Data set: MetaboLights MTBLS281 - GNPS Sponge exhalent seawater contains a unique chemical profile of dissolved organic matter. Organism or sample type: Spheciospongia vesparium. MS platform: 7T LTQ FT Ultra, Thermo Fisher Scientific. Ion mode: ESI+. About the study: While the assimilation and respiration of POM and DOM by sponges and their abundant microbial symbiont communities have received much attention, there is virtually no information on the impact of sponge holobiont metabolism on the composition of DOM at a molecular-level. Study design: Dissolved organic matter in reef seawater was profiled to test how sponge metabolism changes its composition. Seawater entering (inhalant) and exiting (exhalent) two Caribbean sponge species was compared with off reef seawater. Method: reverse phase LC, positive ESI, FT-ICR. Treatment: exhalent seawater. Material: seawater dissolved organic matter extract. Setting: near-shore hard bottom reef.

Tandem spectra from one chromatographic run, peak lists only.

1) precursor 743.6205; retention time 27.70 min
394.903	89
405.401	89
415.220	133
524.194	97
615.440	317
631.375	88
658.358	85
661.572	125
670.923	88
674.820	93
681.318	125
699.391	227
705.229	104
707.353	311
711.410	93
716.337	106
725.320	1000
726.107	134

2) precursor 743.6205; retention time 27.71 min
325.392	326
380.953	209
389.110	180
507.269	278
562.589	173
599.405	198
603.541	348
616.371	335
617.276	634
656.413	296
684.479	354
698.145	216
700.197	177
701.243	268
708.319	436
716.202	322
726.332	1000
727.361	266

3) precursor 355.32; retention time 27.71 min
110.873	13
128.970	24
295.182	76
296.187	38
311.223	13
313.189	1000
314.124	530
331.063	247
332.072	143
337.165	44
338.046	24

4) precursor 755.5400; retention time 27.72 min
361.092	94
421.320	45
443.329	48
464.143	51
487.167	61
514.164	53
571.433	119
572.523	286
600.584	54
627.423	203
651.228	47
695.356	434
696.343	1000
697.240	96
711.142	62
712.287	64
719.737	117
737.213	509

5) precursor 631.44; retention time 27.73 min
264.301	132
273.254	121
375.197	333
385.054	125
403.218	339
416.849	123
455.485	133
503.199	327
543.382	140
560.302	196
569.288	308
573.277	142
587.339	348
588.419	193
595.180	182
596.429	133
613.220	1000
614.221	357

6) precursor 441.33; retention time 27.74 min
267.125	72
271.176	72
313.125	74
371.315	100
379.315	81
381.382	156
385.315	126
395.282	119
396.153	295
397.122	375
398.046	170
399.013	103
406.129	143
412.354	113
413.260	165
414.072	94
423.225	1000
424.094	442

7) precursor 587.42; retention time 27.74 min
331.371	247
415.318	129
417.201	128
428.254	96
442.132	104
457.331	136
473.150	84
525.134	153
529.148	98
541.185	163
543.202	360
544.242	243
549.398	184
550.962	200
559.239	339
560.321	104
569.388	1000
570.421	462

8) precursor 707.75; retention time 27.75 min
376.909	244
382.972	209
385.224	210
519.324	164
561.189	198
579.445	434
634.049	163
645.285	263
649.418	182
661.972	227
662.536	196
663.077	511
664.101	224
671.331	304
672.189	492
689.337	1000
690.344	597
691.109	203

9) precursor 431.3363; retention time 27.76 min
269.083	29
285.183	29
344.206	29
358.116	32
362.947	102
369.200	28
370.256	31
371.260	58
372.258	34
387.162	151
388.168	63
389.189	69
399.133	34
403.196	84
404.361	38
412.810	68
413.323	1000
414.132	185

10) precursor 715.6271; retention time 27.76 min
358.168	58
379.157	64
578.243	66
587.353	347
589.133	59
595.444	104
615.341	79
627.409	93
633.269	77
657.414	79
671.343	119
672.153	116
674.213	113
679.309	330
687.317	124
688.513	74
697.221	1000
698.224	166

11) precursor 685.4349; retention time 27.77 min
250.092	191
301.177	143
310.124	168
335.267	148
413.233	325
499.323	184
515.168	141
556.859	187
557.458	185
605.237	163
625.459	377
641.354	438
649.226	232
649.956	144
654.346	250
655.042	178
657.242	142
667.304	1000

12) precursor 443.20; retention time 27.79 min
142.907	464
283.239	108
323.232	383
343.132	101
363.284	1000
364.278	135
383.269	204
398.164	168
399.046	341
400.142	136
401.369	105
407.174	140
412.651	153
414.304	107
415.178	242
424.314	297
425.153	877
426.280	582

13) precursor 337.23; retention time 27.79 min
261.168	53
264.132	78
277.030	135
278.154	182
279.051	139
291.183	191
292.250	107
293.189	132
294.139	163
295.081	176
296.229	132
301.089	80
307.167	60
308.290	71
309.119	205
310.306	72
319.104	1000
320.079	457

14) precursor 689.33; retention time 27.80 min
218.114	154
326.255	199
327.320	169
361.071	121
377.388	128
393.440	135
443.281	135
544.089	200
560.870	205
561.393	685
585.518	209
635.318	143
645.242	136
646.258	269
653.379	236
656.752	222
670.515	456
671.294	1000

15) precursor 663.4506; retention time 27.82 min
379.053	19
463.322	23
495.348	47
503.280	36
516.993	15
524.306	14
535.382	31
543.248	15
551.269	490
603.473	28
606.722	38
607.300	1000
617.275	19
619.396	34
620.245	14
627.436	18
645.220	78
646.090	26

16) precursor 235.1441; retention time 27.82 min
163.002	214
165.024	42
175.200	63
176.014	60
177.094	47
179.012	79
189.059	77
190.049	49
191.122	45
192.039	33
193.053	98
194.148	34
204.166	30
205.154	73
207.103	72
217.030	373
217.974	101
235.143	1000

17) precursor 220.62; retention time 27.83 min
150.059	139
161.014	144
162.085	220
164.130	194
165.015	131
174.031	208
174.979	215
176.096	173
176.962	261
178.049	419
179.012	330
191.087	146
192.059	353
192.944	240
202.106	926
203.006	1000
204.087	484
205.133	138

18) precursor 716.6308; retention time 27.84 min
364.247	148
379.224	152
397.929	204
400.002	175
495.498	146
503.309	160
575.355	382
588.159	292
589.356	522
647.790	150
670.441	225
672.345	165
673.289	242
680.372	138
681.250	218
687.248	137
697.909	353
698.443	1000

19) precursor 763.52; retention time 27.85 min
408.259	134
432.441	120
443.255	218
445.322	166
473.272	190
487.171	114
507.394	133
509.266	188
532.131	170
543.804	118
634.967	235
635.595	323
694.793	207
719.458	121
725.409	162
727.132	435
745.329	1000
747.821	186

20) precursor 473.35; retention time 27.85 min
343.120	41
345.186	52
369.234	40
379.225	49
413.287	927
426.928	53
428.198	79
429.163	196
430.220	89
431.193	1000
432.029	46
437.177	48
438.247	57
441.219	58
445.136	73
454.098	81
455.176	601
456.184	190

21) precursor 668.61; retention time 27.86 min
339.309	219
349.355	257
448.823	218
508.360	225
514.283	273
537.303	211
541.261	632
551.463	210
587.355	256
588.136	238
598.342	188
609.288	382
612.660	208
624.480	256
627.033	238
650.239	831
651.184	1000
652.285	187

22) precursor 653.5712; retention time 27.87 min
333.127	58
355.014	56
369.341	80
383.299	176
384.320	89
389.196	57
402.141	58
525.667	78
526.342	58
527.314	236
550.279	56
608.355	56
610.493	75
618.242	59
619.160	80
636.218	292
637.205	115
653.566	1000

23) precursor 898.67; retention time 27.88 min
458.142	268
486.229	213
536.243	260
539.491	177
615.074	195
641.656	278
654.648	191
768.543	427
770.328	339
825.538	323
829.935	962
838.471	326
839.672	254
853.948	174
862.462	490
866.594	315
868.943	473
880.122	1000

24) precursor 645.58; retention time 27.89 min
330.114	417
443.224	220
517.249	719
518.305	217
565.037	245
585.201	236
590.640	321
600.152	299
601.082	521
602.315	319
609.262	290
609.910	254
613.269	751
617.251	457
617.960	338
626.788	364
627.482	864
628.262	1000

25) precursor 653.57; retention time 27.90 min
309.213	531
369.332	202
375.114	211
383.337	932
394.298	244
401.387	192
419.043	283
507.368	297
525.508	550
526.976	215
593.508	427
609.247	419
610.521	192
616.531	390
617.412	219
625.549	186
635.275	1000
636.202	302

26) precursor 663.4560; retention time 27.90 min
356.112	21
442.930	20
496.185	29
519.059	21
536.283	51
537.376	57
551.282	235
552.220	370
585.372	20
605.208	28
607.231	256
608.282	1000
619.125	22
621.336	36
636.331	26
637.238	23
646.286	177
647.301	50

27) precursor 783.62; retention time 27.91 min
294.165	195
341.304	221
403.951	202
405.445	163
429.421	172
515.190	260
528.240	182
589.511	214
599.248	417
617.378	310
639.608	201
655.159	817
678.029	217
683.844	346
720.405	185
739.727	229
755.375	344
765.351	1000

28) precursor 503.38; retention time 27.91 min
193.008	179
357.235	139
401.332	114
429.393	135
435.034	124
441.195	214
445.215	126
457.113	358
458.217	154
459.245	416
460.177	139
461.328	135
467.657	159
471.068	166
475.204	305
485.177	1000
486.220	478
487.251	942

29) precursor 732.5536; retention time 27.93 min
346.106	155
387.288	197
415.954	216
443.259	455
447.225	147
476.349	403
503.480	150
513.372	300
518.611	147
569.533	175
582.956	156
594.517	178
598.294	156
604.504	184
634.555	155
685.892	237
688.260	262
714.300	1000

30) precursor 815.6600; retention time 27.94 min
332.289	65
402.426	92
457.040	119
459.188	80
511.199	69
566.412	58
601.037	58
610.895	59
648.289	80
669.480	50
687.119	233
725.533	221
735.528	119
757.419	1000
769.453	77
773.333	196
774.948	139
797.242	270
